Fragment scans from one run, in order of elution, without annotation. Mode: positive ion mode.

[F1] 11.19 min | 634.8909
    133.0978=59
    151.1451=57
    158.9640=185
    160.9683=59
    196.0665=67
    226.9516=999
    227.9552=70
    228.9493=57
    236.1391=54
    240.1288=57
    255.1196=67
    266.1466=54
    291.1951=66
    296.9940=59
    315.0546=55
    333.0951=62
    347.2995=60
    362.9284=84
    418.2239=56
    516.4994=55
    521.2185=120
    523.2189=79
    598.5579=56
    631.4100=56
    631.5643=113
    632.4940=73
    632.5495=86
    633.1133=68

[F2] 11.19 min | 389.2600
    111.0762=614
    135.1029=482
    148.0850=518
    170.1342=626
    178.9958=542
    182.9607=494
    184.8906=457
    187.9450=457
    223.0372=494
    226.2559=494
    230.1524=566
    231.0864=566
    252.1402=758
    261.0797=698
    263.1645=482
    275.1572=590
    277.1494=505
    303.1689=566
    312.2812=518
    329.1714=457
    331.1422=457
    331.7401=602
    334.2315=554
    335.1564=554
    343.1799=505
    373.1331=530
    387.2448=999
    387.2801=662

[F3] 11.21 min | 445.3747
    149.1819=505
    153.0524=494
    158.9662=999
    167.0669=611
    174.9394=470
    235.1007=529
    239.1185=517
    275.2731=482
    277.1386=470
    277.1731=482
    317.2107=553
    317.2603=482
    319.2309=646
    332.1502=540
    337.3136=494
    359.2855=646
    361.1667=470
    362.2720=529
    375.2857=611
    377.2624=482
    388.3290=494
    401.3359=517
    402.3413=470
    429.2409=553
    431.1852=505
    443.1973=529
    443.3183=929
    443.3514=987

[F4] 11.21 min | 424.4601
    100.0737=378
    109.1029=464
    123.0695=433
    153.0894=346
    179.0994=299
    181.0880=330
    191.0741=370
    200.2009=511
    217.1176=330
    219.0928=322
    222.1525=401
    223.1563=354
    228.2332=999
    233.1516=315
    255.1199=322
    257.1330=362
    257.2686=307
    260.1996=322
    282.3048=354
    290.2893=409
    296.3325=700
    298.2441=448
    317.2072=291
    361.2651=362
    365.1492=393
    422.2513=299
    422.3546=307
    422.4353=739

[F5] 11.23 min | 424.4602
    121.0644=780
    132.1014=457
    133.1121=447
    146.9881=419
    149.9930=371
    151.0919=390
    165.0540=599
    193.0856=362
    196.0980=362
    201.2090=485
    203.0993=371
    217.1212=476
    237.1089=476
    242.2502=400
    251.0899=428
    255.0889=438
    256.2744=571
    269.1857=400
    296.3268=999
    335.2853=504
    339.1779=400
    347.2194=381
    357.1545=381
    405.8473=390
    418.1158=552
    421.2349=523
    421.3003=466
    422.2935=371

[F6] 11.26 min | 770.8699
    72.0914=115
    115.0762=130
    180.1291=135
    226.9507=897
    263.1616=127
    279.0854=395
    291.8615=171
    293.1856=122
    294.9358=140
    297.1029=201
    319.1349=122
    321.1969=120
    335.2187=186
    362.9242=999
    373.2296=127
    391.1935=120
    424.2701=155
    430.9179=362
    467.3096=148
    483.4694=140
    498.8904=173
    499.3433=120
    508.5786=115
    554.3878=161
    556.4188=122
    767.6695=181
    768.6049=212
    768.6461=311

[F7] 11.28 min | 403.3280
    91.8766=666
    163.0703=571
    171.0964=555
    191.0625=602
    213.1040=555
    233.0910=666
    241.1635=602
    248.8707=650
    251.0766=634
    255.1550=761
    283.2421=555
    291.1208=713
    300.1722=618
    303.1797=697
    317.1435=745
    319.2666=586
    331.1464=682
    331.1971=666
    332.1975=666
    341.2144=539
    343.2578=539
    345.1982=999
    347.1665=539
    348.1797=602
    359.1122=777
    359.2253=539
    400.9454=555
    401.3007=555

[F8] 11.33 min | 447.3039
    121.0650=234
    122.0344=250
    158.9635=571
    191.0721=219
    195.0933=229
    236.1342=214
    242.9282=280
    261.1549=209
    263.2014=234
    273.1122=326
    277.1530=209
    283.0387=234
    287.1925=234
    303.1877=209
    321.2445=234
    345.1676=219
    359.2636=209
    373.2349=255
    381.6916=240
    385.1601=219
    385.2343=219
    391.1989=219
    391.2343=224
    444.2419=224
    445.2312=484
    445.2759=484
    445.3296=693
    445.3575=999

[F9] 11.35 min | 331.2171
    107.9605=295
    157.0875=524
    175.1161=868
    181.0842=655
    184.1017=426
    192.0717=688
    193.0835=688
    199.1052=426
    203.0366=704
    212.1117=377
    230.1077=638
    237.1072=704
    238.1196=409
    240.2775=704
    261.1318=196
    268.2620=720
    273.1642=491
    285.1111=590
    329.1360=655
    329.1870=999

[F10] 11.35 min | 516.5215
    105.0705=454
    122.9770=472
    124.0941=408
    139.0342=445
    157.0302=390
    158.9765=526
    165.0845=400
    210.0817=408
    224.1299=418
    242.9194=626
    261.1157=390
    263.1329=463
    275.1909=400
    279.0841=408
    303.2043=400
    417.2895=418
    428.0301=427
    428.3637=454
    436.9788=418
    449.2354=999
    451.2485=454
    455.2679=581
    459.3451=436
    497.3669=408
    513.3947=418
    514.3453=427
    514.3935=418
    514.5240=663

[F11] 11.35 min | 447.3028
    84.0662=581
    124.9380=427
    128.9542=436
    135.0593=399
    149.1044=418
    153.0502=372
    158.9615=363
    179.0677=399
    188.9847=363
    193.0853=418
    257.1469=509
    279.2005=418
    291.0804=409
    333.2018=372
    349.2876=409
    359.3070=463
    361.2354=436
    376.2470=409
    379.2914=390
    385.9916=381
    387.3184=381
    389.2382=627
    389.3098=563
    427.2933=536
    444.2817=418
    445.2734=999
    445.3206=681
    445.3696=690

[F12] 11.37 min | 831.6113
    226.9468=786
    270.9684=446
    303.1216=446
    319.2106=542
    345.1826=606
    352.8870=606
    354.8976=467
    355.1638=467
    361.2851=446
    362.9319=999
    373.2654=446
    377.2366=446
    395.1511=489
    398.2331=446
    417.2413=457
    430.9230=606
    430.9841=478
    461.3112=510
    466.3220=627
    494.5558=659
    508.5796=829
    558.8599=478
    615.6553=467
    671.5989=467
    675.6074=500
    703.5034=478
    827.5359=712
    829.6065=616

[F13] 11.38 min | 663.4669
    166.1400=189
    169.0412=201
    183.1419=189
    186.1167=240
    226.9568=201
    235.1380=236
    291.2269=210
    336.1853=210
    351.1878=210
    390.1562=244
    393.3154=193
    423.2348=206
    439.2054=287
    487.4439=206
    495.2653=386
    517.3115=274
    537.3475=193
    551.3286=999
    551.4443=189
    552.3364=244
    601.4221=219
    607.3917=532
    608.3913=321
    609.3913=313
    657.4692=227
    661.4545=291
    661.5267=270
    661.6145=223

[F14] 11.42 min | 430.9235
    147.0022=85
    158.9641=999
    160.9711=76
    189.0466=83
    189.1643=76
    191.1073=83
    208.1015=79
    226.9498=776
    227.9596=77
    229.0461=74
    231.0989=79
    234.1954=83
    288.7487=85
    293.1800=92
    297.1043=81
    302.8369=79
    319.2241=94
    365.1609=79
    371.9929=94
    373.3053=137
    388.2548=81
    394.2031=77
    428.1327=81
    428.2769=130
    428.3469=77
    429.1812=76
    429.2697=328
    429.3249=151

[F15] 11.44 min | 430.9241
    92.9860=274
    123.0425=214
    148.0627=263
    158.0960=209
    158.9625=999
    181.1582=225
    183.1082=285
    219.0212=384
    221.1175=236
    226.9518=434
    282.1398=225
    285.1230=214
    289.1464=307
    333.2105=230
    333.2415=220
    341.2348=236
    347.2576=263
    361.2635=285
    373.2285=351
    374.2438=214
    375.3199=357
    376.2332=209
    376.3259=230
    387.1908=220
    428.2541=285
    429.2513=302
    429.2856=637
    429.3173=390

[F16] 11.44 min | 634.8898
    143.0825=120
    158.9642=113
    173.0851=113
    226.9489=999
    227.9536=292
    235.1454=136
    237.0721=113
    248.2044=133
    249.1491=118
    254.0994=118
    291.2247=125
    302.9600=125
    316.1822=115
    347.1983=113
    362.9253=909
    362.9982=118
    430.9063=323
    491.3810=125
    517.4706=120
    533.8245=120
    561.3852=118
    569.4685=115
    588.6154=123
    631.4811=256
    632.4767=200
    632.5335=159
    633.0949=159
    633.3720=184

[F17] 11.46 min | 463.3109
    134.9987=239
    161.0959=255
    165.0881=385
    175.1391=255
    179.1070=224
    195.1010=255
    205.1198=234
    215.1274=286
    219.1335=286
    226.9506=260
    237.1338=245
    249.1087=401
    253.1046=229
    259.1213=229
    275.1568=260
    290.2377=250
    326.1769=250
    334.2165=338
    338.1833=343
    349.2788=338
    401.2671=229
    405.2398=349
    405.2919=390
    443.2842=421
    443.3524=276
    444.3456=239
    461.2737=999
    461.3555=333

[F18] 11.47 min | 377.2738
    107.0707=283
    107.9622=277
    158.9709=398
    171.0100=270
    171.0777=331
    172.9833=297
    174.9969=331
    183.0574=277
    194.0842=270
    223.1052=277
    223.1944=364
    224.1201=351
    233.1115=290
    235.1245=331
    235.1489=270
    237.0971=338
    249.1495=344
    249.1872=472
    279.1129=317
    294.0750=317
    317.2109=277
    319.1831=526
    321.1283=297
    333.1512=310
    349.1635=358
    359.2537=317
    375.2276=999
    375.2741=594

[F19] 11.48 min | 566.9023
    158.9635=429
    163.1519=129
    205.1236=57
    226.9521=999
    227.9552=145
    249.1451=56
    256.2630=68
    276.9372=67
    281.1328=119
    283.3190=141
    284.2960=112
    285.3063=59
    287.2797=59
    293.2135=70
    298.1004=57
    323.1874=70
    434.9968=67
    459.2739=60
    503.3507=59
    510.5647=117
    511.5724=91
    524.4152=57
    540.3546=59
    563.3817=227
    564.3756=154
    564.6710=100
    565.3137=77
    565.3651=99

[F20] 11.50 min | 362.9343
    119.0861=142
    123.0432=219
    125.0982=150
    137.0605=125
    158.9648=999
    179.1110=147
    193.0821=125
    207.1323=136
    226.9487=350
    233.0801=130
    233.1116=241
    249.1819=191
    268.7348=128
    273.1938=142
    275.1576=150
    275.1909=214
    293.1724=178
    294.1308=139
    303.1598=161
    304.0678=133
    305.2420=128
    306.2373=125
    343.1512=216
    361.1631=261
    361.1690=147
    361.2046=536
    361.2274=605
    361.2708=943

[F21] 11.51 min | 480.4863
    116.0541=363
    137.1311=734
    158.9722=321
    169.1565=524
    172.1734=314
    180.8593=342
    191.1047=321
    235.1315=321
    237.1225=342
    239.1219=328
    249.1851=314
    275.0523=356
    280.2823=335
    296.3332=335
    305.2525=328
    307.1519=321
    312.3167=601
    317.2502=335
    321.3400=328
    349.2765=335
    367.2140=349
    380.3969=370
    391.2702=363
    405.2254=335
    448.4588=999
    449.2343=510
    450.2353=643
    478.3232=433

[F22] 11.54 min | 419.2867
    97.0663=366
    123.0430=358
    153.1978=375
    158.9637=525
    229.0610=358
    235.1233=325
    238.1439=375
    250.1817=333
    261.1443=591
    263.1261=341
    273.1506=333
    279.1535=433
    280.1620=391
    292.1234=366
    293.1340=583
    305.2034=416
    323.1725=341
    329.1933=999
    338.2354=333
    345.2851=383
    359.2554=350
    361.2429=375
    363.1742=716
    375.2819=350
    417.1853=408
    417.2524=566
    417.2956=425
    417.3105=391

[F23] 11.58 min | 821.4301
    155.1163=59
    157.0982=95
    158.1030=54
    160.1149=53
    161.1117=55
    162.1245=62
    163.1286=55
    164.1122=55
    164.1413=106
    173.1000=75
    226.9509=63
    297.0819=57
    343.1049=62
    350.9950=54
    379.9191=59
    400.9039=59
    438.2883=76
    629.3227=68
    685.4379=999
    685.5134=102
    686.4401=694
    687.4340=165
    725.3904=58
    776.7946=61
    817.5496=61
    818.6049=54
    818.6144=90
    818.6848=80

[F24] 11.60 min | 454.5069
    116.0553=238
    123.0413=196
    144.9827=264
    149.0926=222
    153.8593=211
    165.0875=201
    169.0362=196
    198.2309=338
    207.0985=211
    212.2514=476
    226.2511=851
    230.1718=233
    230.2508=412
    237.1385=222
    240.2673=465
    254.2861=920
    258.2763=407
    268.3000=196
    282.3193=243
    284.2959=211
    301.2330=264
    337.2201=196
    338.4053=201
    395.1970=206
    402.3231=217
    436.4908=999
    452.2218=338
    452.2693=349

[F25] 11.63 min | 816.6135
    122.0937=331
    136.1048=375
    151.1226=529
    152.1261=323
    152.9840=397
    155.1332=375
    157.0878=353
    157.1060=382
    158.1523=397
    158.9668=536
    172.1111=375
    215.1286=360
    226.9544=999
    249.1133=345
    294.9511=331
    334.2585=331
    338.9873=397
    362.9379=338
    363.1185=331
    455.4904=353
    458.1747=419
    522.5914=536
    560.3572=353
    685.4310=617
    813.5616=426
    813.6489=353
    813.7060=397
    814.6276=411

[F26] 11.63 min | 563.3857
    109.1011=104
    113.1376=106
    123.0412=157
    123.1185=102
    158.9632=406
    165.0822=97
    183.2093=102
    191.0665=95
    200.1742=95
    226.9520=999
    261.0873=106
    275.2112=112
    277.1435=112
    282.3150=148
    284.2948=212
    321.1801=125
    338.1377=97
    345.2899=133
    449.3014=99
    454.4970=110
    511.5896=110
    515.3714=97
    526.8205=123
    544.4714=112
    560.4142=133
    561.3184=167
    561.3549=171
    561.4244=159

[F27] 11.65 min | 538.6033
    97.1018=283
    123.0433=283
    123.1250=352
    138.1018=301
    176.1185=283
    181.0843=308
    200.0388=308
    226.9582=276
    240.0710=289
    254.2813=377
    268.2998=521
    282.3142=754
    286.3082=283
    307.1473=301
    309.1375=352
    361.2938=295
    377.8975=327
    436.4883=295
    475.3952=364
    481.2585=295
    482.4819=320
    494.5252=320
    518.5703=327
    520.5826=766
    535.4039=396
    536.3346=346
    536.5698=766
    536.6131=999

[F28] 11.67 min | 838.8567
    173.0996=115
    175.1229=138
    224.0703=128
    226.9505=757
    231.9349=110
    243.9405=125
    263.1749=125
    288.1201=115
    294.9333=235
    317.1226=110
    347.2522=110
    362.9233=999
    367.2102=112
    423.2996=110
    430.9128=918
    430.9669=143
    432.9074=115
    441.2872=112
    476.4673=110
    494.5806=133
    498.8984=216
    566.8845=363
    585.3013=180
    615.5583=110
    629.5095=123
    642.6558=117
    780.7288=117
    803.9670=112

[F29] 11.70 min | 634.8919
    70.0431=52
    133.0893=50
    158.9630=218
    215.1355=46
    226.9522=999
    228.9475=47
    237.1049=51
    251.1312=51
    264.2617=46
    294.9401=71
    311.2953=64
    321.1412=50
    362.9267=94
    363.9272=49
    381.2409=45
    406.9071=53
    408.1808=54
    459.3433=45
    483.2571=46
    558.4843=46
    621.6759=46
    625.9012=54
    631.4896=103
    632.4647=69
    632.4853=85
    632.5029=54
    632.5579=51
    632.6563=45

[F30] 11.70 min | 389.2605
    121.0646=380
    121.1062=434
    133.9541=325
    138.0600=348
    139.0768=348
    163.0379=333
    166.0955=449
    189.0911=325
    203.0684=364
    205.1241=380
    236.1282=341
    236.8536=372
    237.1171=434
    261.1133=348
    261.1502=395
    271.1424=403
    273.1091=348
    277.1498=380
    279.0883=380
    313.1980=372
    317.1944=325
    331.2129=333
    333.2117=325
    341.2047=325
    346.2489=325
    376.8467=341
    387.2397=999
    387.2928=333

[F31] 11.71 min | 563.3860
    123.0458=82
    147.0776=72
    158.9632=218
    193.0876=80
    195.1268=83
    226.9513=999
    235.1811=80
    254.2863=126
    259.1744=86
    261.1422=105
    263.2499=72
    281.1035=72
    282.3175=99
    284.2947=176
    291.1933=75
    291.2239=85
    294.9398=79
    332.2569=74
    434.3173=75
    451.9485=74
    454.4930=104
    493.2533=77
    510.5534=121
    515.3133=134
    561.3365=355
    561.3500=157
    561.4249=121
    561.4655=107

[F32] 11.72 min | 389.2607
    91.0509=573
    103.0789=676
    142.0737=661
    149.0197=588
    159.1200=705
    181.1222=661
    193.0886=588
    222.1224=646
    223.1305=588
    223.8625=749
    233.1192=544
    256.0565=588
    267.1458=676
    277.2393=558
    279.1281=544
    295.1942=661
    301.2329=544
    319.1576=602
    321.2339=588
    329.1779=793
    331.2437=749
    333.2335=646
    334.2443=676
    346.2414=602
    351.1323=676
    371.2153=779
    378.1150=764
    387.2463=999

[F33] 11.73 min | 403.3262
    133.0870=511
    140.0573=560
    161.0894=548
    185.9513=536
    209.1515=536
    213.1135=500
    229.1071=560
    249.1072=621
    251.1280=500
    254.1492=511
    259.1295=560
    261.1494=524
    263.0820=524
    279.1713=524
    303.1948=511
    316.1884=511
    317.2014=500
    321.1376=548
    335.1254=609
    344.2333=572
    345.2052=524
    347.2137=767
    347.2606=706
    357.2151=511
    401.1992=536
    401.2362=548
    401.2679=780
    403.3242=999

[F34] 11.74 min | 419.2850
    151.0720=343
    158.9589=554
    162.0959=284
    165.0862=284
    179.1130=547
    183.0688=459
    187.0788=292
    215.1194=343
    219.0283=306
    262.1491=284
    276.1757=299
    278.1040=306
    289.1345=299
    293.1396=336
    322.2504=416
    333.2772=313
    349.2318=336
    351.1828=306
    359.2639=328
    361.2277=452
    371.1950=292
    371.2334=306
    401.2487=299
    403.3085=357
    417.2436=999
    417.2739=838
    417.3061=591
    417.3646=387

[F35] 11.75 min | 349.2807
    86.0837=349
    107.0875=320
    108.0846=436
    109.0656=417
    123.0798=999
    124.0830=388
    135.0961=320
    164.1064=339
    179.1441=979
    180.0972=417
    181.1458=378
    187.1223=388
    193.0825=465
    209.8394=330
    215.0279=388
    223.0939=359
    237.1531=330
    247.0907=330
    249.0782=378
    277.1364=398
    289.1446=349
    289.2495=427
    293.2099=785
    347.1409=398
    347.1756=572
    347.2125=562
    347.2558=407
    349.2764=359

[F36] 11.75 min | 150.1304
    105.0684=507
    105.8942=133
    106.0623=289
    119.0629=367
    121.0730=343
    132.0623=367
    133.0769=999
    133.0922=359
    133.1532=195
    134.0952=507
    135.0891=304
    135.1033=960
    136.0992=390

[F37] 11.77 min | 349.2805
    107.0834=327
    109.0663=725
    117.0661=416
    123.0792=999
    135.0778=389
    139.0740=407
    155.8103=380
    163.9866=424
    179.1467=893
    180.1506=654
    213.0111=362
    223.1030=424
    223.1357=486
    226.9544=318
    233.1853=336
    235.1192=389
    237.1063=380
    247.2033=345
    282.1479=327
    291.1579=327
    291.2243=442
    292.9542=371
    293.2110=345
    294.1375=327
    294.2057=380
    333.1324=389
    347.1658=362
    347.2027=327

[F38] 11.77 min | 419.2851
    127.0379=385
    132.1011=426
    134.1011=410
    159.9642=344
    191.0661=451
    193.0866=442
    195.0594=360
    206.0423=336
    213.1157=475
    264.1475=393
    285.0795=393
    285.1140=401
    292.1508=336
    305.0958=336
    305.1723=385
    319.1885=352
    322.1788=344
    331.2205=393
    332.2122=369
    361.2351=344
    371.1795=483
    375.3246=434
    402.3057=491
    403.3523=336
    417.2446=581
    417.2981=999
    417.3495=377
    417.3593=418

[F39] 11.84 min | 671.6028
    139.0460=387
    158.9660=999
    164.0836=379
    169.0617=484
    201.9661=484
    226.9530=797
    228.9560=395
    235.1348=419
    307.2554=564
    311.2949=532
    319.1925=379
    341.0201=387
    347.2561=355
    358.1479=395
    362.9231=733
    375.2403=395
    417.1352=363
    431.3887=395
    474.2979=491
    483.5273=403
    495.4737=379
    519.4590=451
    571.5043=379
    583.5718=588
    668.5514=395
    669.4141=556
    669.5793=846
    669.6354=564

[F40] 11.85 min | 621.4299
    123.0808=491
    125.9345=412
    137.1375=403
    177.1183=420
    181.1245=420
    185.1214=438
    203.1558=429
    216.9172=526
    223.1003=420
    224.1509=456
    226.9507=657
    279.1608=473
    290.1068=412
    321.0014=464
    335.1866=447
    362.9247=403
    431.3598=420
    437.2163=692
    447.8003=473
    483.2898=526
    533.4371=491
    534.3063=403
    537.5776=447
    552.5068=412
    554.3656=403
    619.3690=675
    619.4078=999
    619.4727=666

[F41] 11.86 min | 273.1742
    67.9026=319
    138.9102=198
    139.0791=310
    176.1400=319
    177.1399=284
    184.1779=370
    185.1109=362
    199.0974=379
    229.0348=250
    273.1714=999

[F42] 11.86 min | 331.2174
    109.1027=955
    119.0865=637
    135.0019=507
    159.0548=535
    197.0833=622
    212.0978=608
    215.1288=333
    240.2658=579
    241.2664=535
    245.1181=260
    252.7581=463
    264.3263=550
    266.0831=709
    267.0417=376
    273.1518=463
    287.1387=434
    313.1733=145
    326.8336=405
    329.1997=999

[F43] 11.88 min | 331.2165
    137.0986=833
    147.1141=740
    159.1205=814
    185.1168=870
    193.0809=611
    230.1181=796
    243.0697=777
    252.7652=759
    297.1885=629
    329.1905=999

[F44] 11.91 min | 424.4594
    96.0828=585
    101.0580=528
    105.0727=970
    123.0413=628
    123.1140=571
    150.9744=657
    169.0515=514
    172.1058=614
    172.1704=642
    173.1709=657
    177.0840=614
    178.9854=657
    179.1260=885
    181.1219=571
    193.0828=542
    209.0764=542
    221.1131=557
    225.0877=528
    233.8365=814
    235.1257=585
    282.3189=742
    282.7338=999
    287.0944=528
    289.1653=714
    293.1660=671
    364.1632=771
    422.2413=557
    422.3302=871

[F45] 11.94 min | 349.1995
    107.0689=633
    107.0834=535
    111.0805=661
    121.0641=535
    123.0394=591
    123.0784=535
    129.0829=591
    139.0223=535
    186.1271=422
    188.1555=450
    193.0796=535
    235.1252=493
    241.1326=605
    251.1555=619
    262.1940=479
    263.1359=605
    279.0972=422
    283.1550=563
    289.1363=633
    289.1817=591
    290.1776=549
    291.1616=591
    335.0695=647
    347.0220=422
    347.1295=619
    347.1717=985
    347.2109=999
    347.2482=493

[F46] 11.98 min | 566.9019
    121.1035=70
    123.0408=56
    158.9638=331
    175.9492=55
    176.9776=61
    191.7819=63
    193.1266=58
    209.1161=56
    226.9507=999
    227.9556=59
    228.9622=70
    278.1370=55
    282.3145=185
    283.3191=87
    284.2901=172
    285.3038=63
    296.1924=56
    297.3430=79
    491.2818=55
    510.5613=96
    522.7793=61
    563.3634=140
    563.4669=59
    564.3743=244
    564.5063=61
    564.5868=76
    565.2742=82
    565.3541=91

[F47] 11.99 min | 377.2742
    109.1050=298
    110.1010=254
    123.0440=453
    127.0378=217
    150.1364=242
    167.0283=211
    179.0710=329
    192.0825=267
    193.0464=267
    193.0796=242
    207.1006=242
    222.9780=279
    225.1887=230
    237.1223=254
    252.1532=236
    289.1443=242
    291.1815=211
    307.1607=223
    313.1791=298
    315.1829=223
    317.2037=242
    318.2184=236
    320.2012=310
    351.1719=248
    369.1039=310
    375.1732=254
    375.2383=999
    375.3823=223

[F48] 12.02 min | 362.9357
    90.9796=135
    99.0470=147
    109.1008=129
    151.0352=150
    158.9652=475
    160.9701=181
    163.0785=153
    181.0840=233
    193.1570=230
    208.1445=135
    218.0101=184
    223.1296=150
    224.0999=138
    226.9500=306
    235.0977=153
    247.1656=126
    255.1645=215
    275.1913=150
    293.0938=126
    294.0383=126
    295.2477=132
    303.1627=126
    345.2051=254
    346.2400=162
    359.0330=129
    361.1605=359
    361.2255=895
    361.2681=999

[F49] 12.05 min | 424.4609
    109.0970=74
    123.0412=73
    154.1577=71
    164.0788=74
    172.1699=999
    173.1746=199
    174.1722=141
    193.0924=66
    193.1162=71
    197.0860=76
    200.2018=207
    228.2320=185
    229.2365=65
    237.1061=139
    247.2040=87
    247.2290=66
    263.1303=65
    274.1657=86
    283.1190=76
    284.1146=70
    288.8070=68
    292.1618=70
    320.2393=71
    365.2647=68
    400.8511=73
    401.0703=73
    422.2560=81
    422.9117=68

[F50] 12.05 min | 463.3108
    134.0991=174
    139.0720=156
    188.0715=156
    191.0309=156
    217.1565=163
    221.1044=156
    259.0556=159
    275.2147=203
    293.1493=166
    294.8761=177
    321.1339=159
    321.1660=170
    321.2373=177
    331.1148=159
    333.2696=170
    337.1563=166
    351.1971=174
    363.1794=163
    392.1718=166
    403.3354=235
    420.4757=177
    425.2602=192
    444.3487=170
    445.3195=214
    460.3331=264
    461.2958=470
    461.3360=214
    463.3053=999

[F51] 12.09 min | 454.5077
    104.9916=341
    109.1061=310
    128.1471=302
    131.9693=341
    141.0985=310
    185.0818=302
    196.0961=356
    202.2162=318
    217.1251=310
    226.2510=883
    228.2349=426
    228.2682=356
    240.2759=348
    242.2575=356
    251.1604=325
    252.9603=318
    254.2865=713
    258.2802=356
    259.2857=348
    261.0177=341
    261.1393=364
    336.2570=380
    367.1705=473
    389.2464=318
    436.5027=999
    451.2894=325
    452.2705=441
    452.4858=465

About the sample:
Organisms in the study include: Acropora, Porites
Instrument: maXis
This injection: extract: 70% methanol; method: maXis qTOF positive mode; setting: Vostok island; transect sample: A; material: coral or algae tissue disc
Project: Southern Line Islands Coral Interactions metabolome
